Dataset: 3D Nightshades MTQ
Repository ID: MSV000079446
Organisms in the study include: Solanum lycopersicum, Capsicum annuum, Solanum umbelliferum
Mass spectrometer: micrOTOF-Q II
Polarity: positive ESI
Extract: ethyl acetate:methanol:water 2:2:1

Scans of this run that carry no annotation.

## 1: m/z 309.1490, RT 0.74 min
(170.0053, 68)
(164.0413, 101)
(163.0406, 999)
(147.1058, 44)
(145.0296, 330)
(143.0060, 40)
(135.0425, 466)
(130.0883, 62)
(117.0312, 374)

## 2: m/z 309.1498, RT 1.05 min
(227.0559, 40)
(208.9845, 59)
(164.0416, 198)
(163.0405, 999)
(147.1126, 41)
(146.0272, 49)
(145.0268, 261)
(136.0464, 71)
(135.0427, 263)
(130.0870, 143)
(117.0328, 131)
(107.0486, 37)

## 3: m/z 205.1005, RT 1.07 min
(188.0685, 39)
(170.0610, 190)
(160.0813, 35)
(159.0945, 92)
(146.0614, 413)
(145.0765, 46)
(144.0824, 289)
(143.0728, 343)
(142.0640, 193)
(134.0610, 69)
(132.0786, 115)
(131.0740, 54)
(130.0675, 213)
(119.0562, 44)
(118.0645, 999)
(117.0640, 107)
(116.0473, 38)
(115.0550, 201)

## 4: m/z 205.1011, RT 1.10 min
(188.0647, 60)
(170.0589, 54)
(161.0337, 38)
(160.0833, 42)
(159.0870, 76)
(151.9989, 39)
(147.0625, 115)
(146.0597, 482)
(145.0724, 48)
(144.0822, 229)
(143.0723, 260)
(142.0660, 237)
(132.0777, 362)
(131.0646, 52)
(130.0640, 57)
(119.0689, 53)
(118.0638, 999)
(117.0598, 246)
(116.9872, 39)
(116.0539, 43)
(115.0536, 111)
(91.0506, 30)

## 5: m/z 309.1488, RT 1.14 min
(209.9630, 25)
(178.0524, 24)
(165.0445, 24)
(164.0426, 144)
(163.0393, 999)
(146.0304, 96)
(145.0280, 315)
(136.0443, 52)
(135.0437, 239)
(130.0828, 87)
(118.0377, 38)
(117.0307, 141)

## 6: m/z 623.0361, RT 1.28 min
(623.0342, 724)
(559.0122, 51)
(558.0193, 298)
(541.0081, 110)
(540.0037, 999)
(478.9887, 42)
(477.9911, 277)
(475.9901, 182)
(457.9891, 56)
(455.9909, 150)
(415.9716, 120)
(413.9750, 149)
(393.9700, 183)
(353.9562, 48)
(352.9492, 51)
(351.9599, 86)
(334.9434, 39)
(333.9523, 61)
(332.9437, 41)
(331.9531, 246)
(329.9613, 61)
(311.9484, 100)
(292.9346, 53)
(291.9475, 40)
(290.9333, 63)
(289.9469, 99)
(287.9523, 77)
(285.9559, 47)
(274.9311, 121)
(269.9426, 103)
(267.9444, 60)
(250.9100, 44)
(247.9369, 62)
(246.9149, 42)
(245.9401, 76)
(208.9678, 50)

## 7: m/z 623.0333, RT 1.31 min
(623.0364, 719)
(558.0150, 332)
(541.0115, 117)
(540.0034, 999)
(478.9882, 66)
(477.9926, 354)
(475.9950, 187)
(457.9884, 67)
(455.9869, 222)
(415.9738, 143)
(413.9787, 159)
(395.9660, 53)
(393.9709, 244)
(391.9764, 70)
(373.9697, 43)
(371.9665, 53)
(353.9601, 44)
(352.9462, 54)
(351.9611, 104)
(349.9705, 48)
(331.9561, 162)
(329.9620, 66)
(309.9638, 44)
(290.9308, 96)
(289.9504, 102)
(287.9530, 112)
(285.9586, 50)
(269.9431, 109)
(267.9510, 73)
(248.9738, 51)
(246.9273, 53)
(245.9395, 73)
(243.9420, 46)
(227.9310, 48)
(204.9786, 73)
(125.9930, 65)

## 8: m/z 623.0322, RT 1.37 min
(623.0338, 835)
(558.0172, 355)
(541.0071, 132)
(540.0043, 999)
(478.9841, 75)
(477.9907, 480)
(475.9925, 197)
(457.9858, 49)
(455.9884, 268)
(416.9526, 46)
(415.9738, 160)
(413.9743, 190)
(395.9709, 50)
(393.9720, 272)
(373.9729, 52)
(352.9513, 61)
(351.9639, 94)
(333.9512, 67)
(331.9563, 147)
(329.9612, 84)
(309.9561, 58)
(290.9301, 98)
(289.9463, 123)
(287.9493, 79)
(285.9649, 58)
(274.9348, 63)
(269.9447, 145)
(267.9403, 98)
(250.9153, 46)
(247.9365, 64)
(246.9275, 53)
(245.9425, 70)
(212.9192, 91)
(204.9774, 88)
(186.9603, 61)
(125.9933, 75)

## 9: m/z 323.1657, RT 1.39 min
(236.0362, 31)
(186.0554, 35)
(178.0633, 47)
(177.0563, 744)
(163.0412, 44)
(149.0618, 303)
(147.0304, 39)
(146.0351, 137)
(145.0276, 999)
(135.0621, 44)
(134.0352, 31)
(130.0915, 57)
(117.0307, 356)

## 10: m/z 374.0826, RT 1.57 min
(367.2670, 81)
(367.0300, 75)
(361.0464, 87)
(359.0726, 155)
(357.1252, 81)
(345.0569, 96)
(327.0473, 136)
(323.0335, 107)
(303.0618, 100)
(287.0631, 70)
(281.0706, 83)
(274.0471, 75)
(273.0343, 249)
(271.0476, 87)
(255.0174, 117)
(253.0495, 147)
(249.0319, 141)
(238.0264, 89)
(235.0256, 119)
(231.0210, 68)
(222.1148, 75)
(218.9960, 72)
(215.0491, 124)
(201.1437, 81)
(199.0877, 83)
(187.0302, 92)
(167.0176, 81)
(164.0447, 117)
(163.0399, 999)
(151.0022, 81)
(145.0299, 405)
(137.0613, 166)
(135.0398, 166)
(129.0238, 87)
(117.0395, 64)
(89.0349, 128)

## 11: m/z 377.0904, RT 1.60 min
(377.0873, 999)
(366.1081, 50)
(359.0727, 131)
(341.0484, 56)
(338.6511, 60)
(323.0456, 49)
(291.0468, 57)
(273.0292, 319)
(271.0525, 150)
(259.0765, 65)
(255.0200, 177)
(253.0383, 89)
(237.0115, 62)
(235.0355, 52)
(231.0170, 97)
(227.0670, 64)
(222.1146, 57)
(215.0494, 82)
(209.0127, 90)
(207.0110, 59)
(203.0230, 44)
(194.9988, 46)
(164.0396, 123)
(163.0392, 581)
(161.0052, 42)
(159.0311, 70)
(145.0262, 190)
(143.0024, 74)
(137.0594, 55)
(136.0423, 47)
(135.0442, 367)
(124.9868, 59)
(117.0334, 152)
(107.0471, 85)
(98.9700, 67)
(89.0354, 101)

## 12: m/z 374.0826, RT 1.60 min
(370.0215, 44)
(359.0688, 79)
(351.0431, 54)
(345.0517, 43)
(341.0546, 55)
(337.0772, 40)
(331.0564, 57)
(325.0423, 41)
(323.0488, 49)
(317.0699, 44)
(305.0335, 80)
(299.0425, 60)
(290.9959, 43)
(274.0380, 80)
(273.0307, 350)
(255.0224, 165)
(253.0278, 50)
(249.0264, 82)
(237.0101, 93)
(231.0213, 167)
(219.0133, 64)
(215.0574, 133)
(213.0058, 58)
(203.0350, 49)
(185.0189, 56)
(176.9908, 46)
(174.0518, 38)
(164.0413, 123)
(163.0417, 999)
(161.0104, 53)
(146.0231, 53)
(145.0296, 219)
(136.0468, 63)
(135.0443, 412)
(117.0320, 133)
(98.9694, 61)

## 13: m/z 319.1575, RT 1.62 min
(302.1310, 90)
(284.1173, 69)
(277.1336, 158)
(259.1243, 60)
(231.0990, 46)
(177.0578, 879)
(149.0598, 126)
(145.0288, 999)
(134.0318, 141)
(123.1124, 69)
(117.0313, 388)
(102.0913, 86)
(89.0365, 76)

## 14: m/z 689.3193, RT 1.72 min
(689.3173, 999)
(687.3010, 13)
(673.3250, 13)
(672.3016, 40)
(671.3063, 39)
(662.3297, 32)
(661.3190, 99)
(634.3318, 18)
(620.2625, 34)
(619.2287, 10)
(618.2410, 44)
(617.2849, 11)
(600.2278, 11)
(590.2453, 16)
(578.2410, 10)
(573.2231, 12)
(545.1785, 13)
(544.1737, 13)
(543.1829, 10)
(527.2784, 9)
(472.7043, 10)
(470.2173, 10)
(469.2123, 11)
(452.2136, 11)
(293.1892, 38)
(292.1786, 9)
(291.1622, 13)
(222.1099, 36)
(220.1040, 14)
(187.0697, 13)
(156.1241, 12)
(155.1135, 30)
(154.0651, 9)
(129.1381, 18)
(113.1173, 14)
(112.1056, 30)

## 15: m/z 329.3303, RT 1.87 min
(329.3275, 763)
(312.3143, 61)
(295.0709, 97)
(255.2413, 563)
(254.2107, 54)
(252.0861, 85)
(238.2198, 82)
(237.0199, 61)
(233.0866, 97)
(219.1037, 89)
(215.0309, 56)
(198.1898, 115)
(197.0788, 80)
(184.1690, 440)
(173.0947, 82)
(150.0368, 54)
(129.1381, 197)
(127.1054, 111)
(123.1126, 97)
(113.1112, 85)
(112.1098, 999)

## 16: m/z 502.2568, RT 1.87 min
(502.2535, 999)
(500.2337, 316)
(486.2566, 111)
(469.2411, 189)
(468.2165, 113)
(323.1243, 108)
(312.1409, 136)
(310.2133, 595)
(293.1812, 215)
(291.1644, 95)
(285.1367, 95)
(279.1013, 106)
(266.1456, 111)
(260.1074, 104)
(253.1338, 108)
(252.1214, 676)
(251.1127, 291)
(250.1121, 879)
(236.1327, 175)
(222.1168, 796)
(220.1025, 281)
(219.0787, 111)
(207.0686, 92)
(193.0513, 489)
(178.0273, 173)
(175.0668, 120)
(167.0694, 90)
(166.0579, 97)
(165.0562, 224)
(164.0738, 134)
(163.0383, 148)
(155.1195, 141)
(153.0537, 235)
(137.0578, 120)
(123.0446, 235)
(100.0712, 175)

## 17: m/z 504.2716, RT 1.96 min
(504.2670, 999)
(502.7333, 32)
(502.2530, 270)
(487.2569, 83)
(471.1933, 31)
(470.2419, 50)
(469.2418, 54)
(424.6530, 41)
(340.2163, 31)
(311.2169, 154)
(311.1226, 58)
(310.2146, 297)
(294.1784, 32)
(293.1911, 100)
(291.1636, 36)
(279.0983, 68)
(266.1338, 54)
(266.0403, 38)
(253.1218, 58)
(252.1230, 447)
(251.1143, 41)
(250.1095, 73)
(239.1319, 43)
(236.1372, 38)
(232.1143, 30)
(223.1131, 55)
(222.1131, 474)
(219.0846, 38)
(207.0686, 107)
(194.0769, 31)
(193.0490, 230)
(175.0447, 46)
(165.0527, 52)
(153.0545, 85)
(137.0573, 46)
(123.0427, 36)

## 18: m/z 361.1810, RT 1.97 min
(359.1831, 78)
(334.6631, 99)
(329.1705, 78)
(327.0992, 102)
(309.0719, 132)
(297.0852, 88)
(293.1882, 278)
(284.2774, 75)
(283.0712, 80)
(280.0892, 87)
(273.0826, 425)
(268.1465, 130)
(267.2426, 94)
(248.1126, 109)
(243.0718, 170)
(232.1337, 92)
(228.1043, 85)
(222.1141, 999)
(221.1313, 99)
(216.0663, 85)
(193.0498, 323)
(189.0869, 97)
(184.1725, 158)
(178.0237, 140)
(171.1543, 102)
(165.0548, 222)
(163.0422, 147)
(155.1194, 125)
(153.0618, 189)
(150.0329, 102)
(137.0619, 149)
(129.1331, 101)
(124.0501, 87)
(123.0446, 747)
(112.1121, 316)
(110.0917, 144)

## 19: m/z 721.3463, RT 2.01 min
(721.3461, 460)
(719.3336, 86)
(703.3412, 35)
(691.3273, 155)
(690.3227, 528)
(689.3189, 999)
(687.2969, 37)
(672.2980, 39)
(662.3363, 53)
(661.3221, 89)
(618.2424, 37)
(531.3141, 193)
(529.2980, 91)
(510.2509, 44)
(455.2168, 67)
(412.1352, 36)
(398.1493, 35)
(355.1734, 62)
(321.1857, 40)
(294.1910, 56)
(293.1866, 350)
(291.1761, 64)
(252.1247, 190)
(250.1080, 66)
(223.1186, 61)
(222.1147, 670)
(221.1070, 43)
(220.0986, 46)
(194.0547, 36)
(193.0533, 96)
(165.0560, 47)
(155.1171, 71)
(153.0575, 54)
(123.0471, 38)
(112.1097, 83)
(100.0722, 53)

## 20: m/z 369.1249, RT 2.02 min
(366.6580, 24)
(365.2556, 28)
(351.1113, 22)
(326.1102, 20)
(321.0330, 30)
(293.1864, 21)
(273.0927, 28)
(270.0986, 24)
(264.7614, 26)
(251.0895, 21)
(246.0802, 24)
(222.1103, 66)
(193.0468, 70)
(180.0520, 31)
(178.0560, 138)
(177.0563, 919)
(150.0648, 66)
(149.0588, 352)
(146.0321, 75)
(145.0278, 999)
(144.9546, 24)
(135.0419, 23)
(134.0361, 34)
(125.9653, 24)
(123.0463, 48)
(118.0365, 38)
(117.0335, 195)
(105.0363, 23)
(91.0511, 46)
(89.0307, 29)

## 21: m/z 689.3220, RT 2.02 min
(689.3193, 999)
(687.3005, 14)
(674.3058, 14)
(673.3058, 14)
(672.2975, 21)
(671.3073, 28)
(663.3293, 26)
(662.3239, 158)
(661.3228, 304)
(643.2961, 15)
(634.2987, 15)
(619.2385, 18)
(618.2443, 34)
(600.2300, 12)
(591.2485, 14)
(590.2444, 14)
(529.2968, 35)
(469.2254, 14)
(399.1520, 28)
(397.1436, 12)
(355.1680, 12)
(294.1881, 15)
(293.1844, 78)
(291.1728, 27)
(263.1815, 25)
(223.1189, 12)
(222.1145, 102)
(220.1006, 36)
(219.1103, 14)
(192.1034, 13)
(163.0417, 25)
(155.1188, 33)
(129.1404, 13)
(123.0458, 13)
(112.1127, 41)
(110.0930, 12)

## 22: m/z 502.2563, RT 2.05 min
(502.2537, 999)
(500.2456, 73)
(499.2576, 66)
(485.2182, 51)
(470.2237, 79)
(426.1649, 43)
(336.1830, 50)
(335.6667, 40)
(312.2238, 53)
(311.2211, 214)
(311.1256, 61)
(310.2133, 995)
(294.1902, 105)
(293.1874, 504)
(282.0711, 43)
(279.1025, 84)
(266.1352, 64)
(264.1290, 52)
(263.1099, 51)
(253.1283, 45)
(252.1257, 172)
(251.1068, 156)
(250.1125, 88)
(239.1402, 81)
(223.1164, 185)
(222.1146, 698)
(194.0598, 51)
(193.0500, 842)
(178.0276, 164)
(175.0759, 59)
(165.0553, 46)
(163.0415, 57)
(162.0630, 43)
(137.0611, 138)
(133.0568, 59)
(123.0495, 92)

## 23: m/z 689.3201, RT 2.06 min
(689.3177, 999)
(687.3036, 15)
(673.2970, 18)
(672.2990, 30)
(671.3071, 46)
(663.3258, 28)
(662.3267, 135)
(661.3194, 315)
(645.2979, 12)
(634.3077, 15)
(619.2500, 14)
(618.2424, 34)
(590.2404, 24)
(529.2962, 11)
(469.2183, 21)
(400.1576, 11)
(399.1513, 17)
(398.1469, 12)
(397.1351, 16)
(294.1957, 15)
(293.1882, 51)
(292.1746, 13)
(291.1712, 46)
(263.1758, 26)
(223.1169, 14)
(222.1156, 116)
(221.1237, 13)
(220.0972, 31)
(192.1033, 16)
(163.0417, 20)
(156.1214, 13)
(155.1177, 32)
(129.1380, 14)
(123.0441, 11)
(112.1085, 59)
(110.0908, 12)

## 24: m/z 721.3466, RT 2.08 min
(721.3459, 201)
(719.3312, 51)
(705.3304, 26)
(692.3275, 29)
(691.3260, 127)
(690.3204, 527)
(689.3194, 999)
(687.3059, 24)
(672.3008, 32)
(671.3148, 27)
(661.3188, 49)
(618.2501, 28)
(561.3127, 30)
(559.3098, 30)
(532.3198, 24)
(531.3179, 108)
(530.2994, 27)
(529.3051, 82)
(527.2837, 33)
(510.2556, 31)
(393.2558, 25)
(323.1968, 25)
(321.1851, 36)
(294.1940, 41)
(293.1871, 235)
(291.1710, 32)
(252.1255, 167)
(250.1129, 96)
(223.1184, 47)
(222.1170, 393)
(220.1011, 56)
(193.0487, 98)
(153.0563, 89)
(129.1389, 29)
(112.1126, 44)
(110.0950, 25)

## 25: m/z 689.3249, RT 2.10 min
(689.3167, 999)
(672.2938, 26)
(671.3036, 25)
(663.3234, 42)
(662.3264, 280)
(661.3201, 604)
(644.2917, 18)
(618.2505, 23)
(590.2466, 35)
(469.2153, 14)
(294.1924, 18)
(293.1859, 60)
(291.1692, 20)
(263.1788, 14)
(223.1188, 12)
(222.1149, 107)
(221.1057, 12)
(220.0995, 21)
(155.1181, 16)
(112.1099, 27)
(110.0947, 13)

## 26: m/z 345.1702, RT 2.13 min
(343.1585, 53)
(340.9975, 344)
(336.6548, 55)
(336.1581, 90)
(329.2959, 77)
(328.3013, 183)
(326.2728, 77)
(322.6673, 53)
(311.2705, 55)
(310.2768, 72)
(307.1315, 51)
(304.0528, 152)
(303.0514, 999)
(294.1865, 54)
(283.0643, 49)
(280.1038, 88)
(272.2724, 191)
(269.0762, 52)
(267.0662, 66)
(256.1398, 58)
(255.2524, 71)
(254.2186, 59)
(243.0584, 139)
(223.1183, 68)
(222.1199, 262)
(197.0156, 58)
(184.1774, 84)
(145.0709, 52)
(123.0430, 240)
(112.1098, 146)
(99.0621, 53)
(84.0786, 88)

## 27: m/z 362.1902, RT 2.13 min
(359.1764, 89)
(354.0927, 68)
(338.6977, 85)
(330.6513, 85)
(328.1017, 97)
(312.0927, 97)
(308.1967, 118)
(294.1859, 75)
(293.1853, 721)
(292.1768, 87)
(285.0763, 70)
(284.2647, 118)
(283.0641, 81)
(274.1276, 68)
(267.2453, 116)
(266.0872, 106)
(255.2399, 66)
(255.1373, 118)
(252.1311, 251)
(236.1355, 87)
(223.1163, 155)
(222.1120, 999)
(220.1017, 108)
(196.0772, 79)
(193.0503, 727)
(184.1682, 95)
(178.0283, 383)
(168.0822, 120)
(165.0599, 174)
(163.0541, 110)
(153.0537, 531)
(150.0324, 116)
(139.0671, 79)
(123.0429, 647)
(117.0286, 110)
(112.1127, 87)

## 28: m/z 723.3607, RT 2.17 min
(723.3596, 311)
(721.3441, 174)
(720.3477, 55)
(692.3320, 29)
(691.3314, 97)
(690.3197, 90)
(689.3198, 184)
(561.3254, 30)
(557.2946, 43)
(532.3203, 83)
(531.3152, 192)
(529.3025, 125)
(527.2757, 28)
(511.2649, 70)
(510.2577, 178)
(323.1944, 47)
(321.1797, 32)
(294.1903, 68)
(293.1876, 381)
(291.1704, 41)
(287.0580, 163)
(275.1411, 51)
(252.1248, 201)
(251.1237, 31)
(250.1096, 165)
(223.1189, 107)
(222.1154, 999)
(220.0989, 49)
(218.0826, 32)
(193.0509, 150)
(178.0269, 36)
(165.0565, 71)
(163.0410, 28)
(155.1188, 57)
(153.0543, 31)
(123.0446, 81)

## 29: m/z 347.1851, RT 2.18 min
(342.0116, 72)
(340.9977, 372)
(338.9802, 55)
(329.3020, 57)
(328.2900, 132)
(311.2800, 49)
(310.2853, 68)
(304.0559, 218)
(303.0500, 999)
(293.1858, 340)
(272.2748, 142)
(270.0481, 67)
(265.7059, 44)
(261.0409, 42)
(254.2148, 46)
(243.0650, 81)
(232.1015, 46)
(228.1188, 43)
(223.1104, 83)
(222.1150, 436)
(221.0997, 41)
(220.0198, 39)
(216.0290, 43)
(211.1010, 48)
(198.0216, 83)
(189.9933, 44)
(189.0163, 39)
(165.0546, 65)
(161.0038, 55)
(147.0550, 64)
(137.0228, 56)
(128.1078, 58)
(123.0434, 348)
(113.0700, 52)
(112.1094, 101)
(85.0245, 39)

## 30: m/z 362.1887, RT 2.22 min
(337.1332, 25)
(323.2024, 65)
(313.0939, 29)
(308.1895, 28)
(294.1918, 80)
(293.1886, 519)
(291.1698, 37)
(270.1281, 27)
(252.1180, 49)
(250.1118, 29)
(232.9117, 27)
(227.0712, 47)
(223.1184, 112)
(222.1156, 999)
(221.1236, 32)
(220.0917, 29)
(194.0556, 57)
(193.0518, 514)
(190.0463, 41)
(179.0285, 38)
(178.0301, 199)
(166.0592, 27)
(165.0568, 111)
(164.0479, 30)
(155.1173, 66)
(153.0580, 164)
(152.0466, 27)
(150.0347, 80)
(132.9495, 24)
(129.1377, 82)
(124.0471, 73)
(123.0431, 461)
(119.0553, 38)
(113.1176, 49)
(112.1118, 64)
(100.0723, 44)

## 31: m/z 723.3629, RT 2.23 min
(723.3598, 512)
(721.3477, 117)
(720.3537, 38)
(691.3371, 46)
(690.3224, 61)
(689.3170, 120)
(561.3254, 27)
(559.3099, 26)
(557.2986, 31)
(532.3207, 93)
(531.3177, 273)
(530.3060, 27)
(529.3013, 45)
(485.2246, 28)
(376.2229, 23)
(323.2018, 34)
(321.1801, 35)
(294.1919, 92)
(293.1884, 659)
(291.1712, 29)
(287.0588, 57)
(252.1257, 165)
(250.1113, 68)
(223.1185, 128)
(222.1151, 999)
(221.1246, 24)
(220.0995, 62)
(194.0560, 26)
(193.0517, 148)
(178.0305, 26)
(165.0560, 76)
(163.0418, 26)
(155.1196, 34)
(153.0536, 44)
(123.0452, 56)
(112.1106, 30)

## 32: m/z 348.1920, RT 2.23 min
(342.1428, 36)
(342.0101, 36)
(341.0041, 191)
(334.0576, 36)
(328.2946, 101)
(305.0652, 72)
(304.0568, 261)
(303.0533, 999)
(292.1111, 35)
(290.1642, 35)
(273.0289, 42)
(272.2724, 218)
(270.0359, 37)
(268.0870, 34)
(261.0446, 51)
(256.2531, 61)
(255.2529, 60)
(255.0552, 37)
(254.2170, 53)
(231.1542, 44)
(223.1179, 37)
(222.1169, 130)
(198.1903, 48)
(179.0257, 42)
(170.0766, 33)
(165.0522, 51)
(163.0428, 51)
(146.9932, 48)
(128.1065, 45)
(124.9917, 51)
(123.0459, 133)
(120.0812, 41)
(112.1129, 46)
(110.9719, 50)
(100.0723, 51)
(98.9752, 39)

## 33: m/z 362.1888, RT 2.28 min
(326.1072, 34)
(323.1979, 73)
(312.0888, 59)
(294.1878, 99)
(293.1863, 450)
(278.1516, 30)
(276.1565, 29)
(270.1455, 44)
(252.1245, 44)
(250.1149, 72)
(242.1207, 32)
(225.1002, 31)
(223.1216, 162)
(222.1158, 999)
(221.1182, 29)
(220.0987, 50)
(219.1063, 36)
(212.0751, 31)
(194.0546, 31)
(193.0527, 288)
(178.0284, 163)
(165.0548, 159)
(163.0403, 93)
(155.1198, 118)
(154.0557, 30)
(153.0553, 344)
(150.0314, 60)
(147.0535, 31)
(145.0263, 40)
(137.0557, 31)
(130.1421, 37)
(129.1351, 38)
(124.0412, 63)
(123.0442, 497)
(112.1115, 159)
(100.0698, 52)

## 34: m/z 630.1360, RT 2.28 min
(628.2686, 36)
(622.0256, 44)
(503.0525, 94)
(485.0404, 112)
(478.0732, 37)
(477.0782, 42)
(476.5778, 295)
(476.0783, 198)
(457.1975, 37)
(445.0402, 34)
(423.0137, 39)
(419.0319, 62)
(403.0358, 55)
(401.0258, 48)
(395.0266, 70)
(378.0237, 38)
(377.0232, 47)
(365.0882, 42)
(347.0742, 48)
(341.0007, 74)
(335.0701, 62)
(334.0632, 427)
(331.1028, 291)
(325.0571, 156)
(305.0606, 49)
(304.0557, 136)
(303.0526, 999)
(270.0478, 34)
(237.0292, 39)
(222.1054, 39)
(220.0297, 36)
(219.0210, 57)
(203.0244, 63)
(201.0055, 45)
(185.0147, 39)
(129.0536, 41)

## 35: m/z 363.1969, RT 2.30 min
(360.6894, 45)
(354.0992, 41)
(352.1747, 28)
(324.2055, 56)
(323.1977, 137)
(313.0905, 29)
(312.0936, 61)
(310.2039, 29)
(294.1916, 110)
(293.1865, 600)
(281.1687, 23)
(270.1511, 78)
(270.0760, 21)
(268.0964, 24)
(252.1266, 156)
(224.1213, 21)
(223.1175, 140)
(222.1162, 999)
(221.1207, 23)
(193.0517, 79)
(178.0273, 27)
(165.0571, 109)
(163.0436, 32)
(154.0551, 46)
(153.0562, 571)
(135.0436, 28)
(129.1397, 28)
(124.0458, 26)
(123.0446, 531)
(112.1106, 136)
(100.0727, 51)

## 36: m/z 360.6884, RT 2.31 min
(360.6888, 81)
(358.6898, 33)
(358.1784, 82)
(354.0957, 68)
(336.0918, 30)
(328.1256, 38)
(323.1974, 93)
(312.0910, 137)
(310.2177, 29)
(294.1917, 87)
(293.1876, 442)
(291.1763, 54)
(284.0917, 57)
(278.1705, 27)
(270.1501, 117)
(252.1256, 161)
(247.0717, 29)
(223.1157, 97)
(222.1164, 999)
(220.1026, 51)
(218.0841, 30)
(194.0627, 35)
(193.0506, 158)
(178.0309, 62)
(165.0583, 64)
(163.0388, 46)
(155.1173, 26)
(153.0558, 393)
(137.0610, 37)
(136.0718, 29)
(124.0484, 51)
(123.0436, 662)
(119.0466, 31)
(113.0810, 29)
(112.1102, 137)
(100.0736, 46)

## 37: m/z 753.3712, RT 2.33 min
(753.3692, 410)
(751.3588, 221)
(723.3644, 78)
(722.3499, 53)
(721.3555, 120)
(720.3535, 241)
(719.3315, 150)
(587.3049, 40)
(562.3293, 150)
(561.3279, 393)
(560.3155, 126)
(559.3116, 413)
(393.2527, 51)
(367.2769, 41)
(324.2002, 73)
(323.1988, 366)
(322.1868, 54)
(321.1824, 400)
(294.1909, 187)
(293.1890, 745)
(291.1735, 75)
(253.1288, 77)
(252.1255, 468)
(250.1121, 261)
(223.1189, 110)
(222.1147, 999)
(220.0987, 61)
(194.0568, 43)
(193.0519, 413)
(178.0272, 81)
(165.0564, 98)
(155.1191, 89)
(153.0558, 102)
(129.1394, 53)
(112.1110, 82)
(100.0731, 37)

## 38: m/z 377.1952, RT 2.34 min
(367.2719, 78)
(353.7024, 54)
(353.1752, 46)
(329.0945, 48)
(324.1968, 57)
(323.1993, 412)
(321.1805, 159)
(312.0925, 58)
(294.1907, 134)
(293.1893, 545)
(253.1258, 66)
(252.1259, 426)
(251.1378, 50)
(250.1148, 96)
(223.1154, 166)
(222.1149, 999)
(194.0519, 117)
(193.0513, 959)
(192.0647, 113)
(179.0288, 50)
(178.0291, 595)
(177.0477, 65)
(165.0585, 151)
(163.0404, 75)
(155.1205, 142)
(153.0547, 401)
(150.0340, 292)
(147.0434, 69)
(137.0591, 84)
(129.1392, 58)
(124.0442, 59)
(123.0439, 270)
(121.0632, 53)
(119.0506, 76)
(112.1099, 108)
(109.0597, 47)

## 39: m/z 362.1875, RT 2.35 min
(354.0970, 33)
(328.2890, 42)
(323.1926, 37)
(295.1887, 44)
(294.1886, 158)
(293.1863, 601)
(291.1615, 45)
(272.0719, 32)
(271.1454, 38)
(258.0865, 36)
(252.1251, 54)
(251.1285, 39)
(242.0580, 34)
(223.1149, 163)
(222.1151, 999)
(221.1284, 59)
(220.1006, 35)
(219.0232, 52)
(194.0541, 61)
(193.0515, 645)
(179.0278, 50)
(178.0278, 207)
(165.0544, 140)
(164.0530, 35)
(163.0398, 88)
(155.1208, 31)
(154.0597, 31)
(153.0564, 134)
(151.0360, 36)
(150.0327, 143)
(137.0599, 36)
(135.0427, 58)
(124.0510, 39)
(123.0441, 526)
(119.0498, 37)
(112.1103, 71)

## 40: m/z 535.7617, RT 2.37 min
(535.7576, 58)
(529.2669, 28)
(528.7684, 92)
(528.2651, 276)
(527.7618, 678)
(527.2583, 522)
(526.7579, 999)
(519.2592, 25)
(499.2383, 27)
(458.7078, 21)
(458.2089, 95)
(457.7096, 297)
(457.2064, 620)
(456.7010, 119)
(456.2004, 215)
(432.3438, 22)
(413.3251, 22)
(412.3233, 48)
(253.1967, 28)
(161.1366, 25)
(112.0781, 26)
